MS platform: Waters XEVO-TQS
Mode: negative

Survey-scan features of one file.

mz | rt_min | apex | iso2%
140.585 | 10.87 | 1.7e6 | -
339.365 | 10.87 | 1.5e6 | -
269.138 | 10.87 | 1.3e6 | -
477.699 | 10.91 | 5.8e6 | -
253.133 | 10.91 | 2.8e6 | -
421.240 | 10.91 | 2.7e6 | -
266.897 | 10.91 | 2.2e6 | -
284.374 | 10.91 | 2.0e6 | -
480.515 | 10.91 | 2.0e6 | -
576.532 | 10.91 | 1.9e6 | -
424.824 | 10.91 | 1.5e6 | -
227.078 | 10.91 | 1.4e6 | -
179.959 | 10.95 | 3.3e6 | -
498.567 | 10.95 | 2.8e6 | -
253.261 | 10.95 | 1.9e6 | -
338.661 | 10.95 | 1.8e6 | -
227.334 | 10.95 | 1.7e6 | -
576.788 | 10.95 | 1.6e6 | -
604.184 | 10.95 | 1.5e6 | -
266.769 | 10.95 | 1.5e6 | -
241.418 | 10.95 | 1.4e6 | -
296.986 | 10.95 | 1.3e6 | -
179.831 | 11.00 | 3.1e6 | -
241.098 | 11.00 | 2.3e6 | -
284.438 | 11.00 | 2.2e6 | -
452.030 | 11.00 | 1.8e6 | -
339.301 | 11.00 | 1.7e6 | -
297.178 | 11.00 | 1.5e6 | -
267.025 | 11.00 | 1.4e6 | -
453.758 | 11.00 | 1.1e6 | -
479.811 | 11.04 | 2.1e6 | -
281.237 | 11.04 | 2.0e6 | -
576.084 | 11.04 | 2.0e6 | -
269.202 | 11.04 | 1.9e6 | -
481.283 | 11.04 | 1.7e6 | -
631.900 | 11.04 | 1.5e6 | -
681.314 | 11.04 | 1.4e6 | -
179.703 | 11.09 | 3.2e6 | -
576.212 | 11.09 | 2.5e6 | -
632.092 | 11.09 | 2.2e6 | -
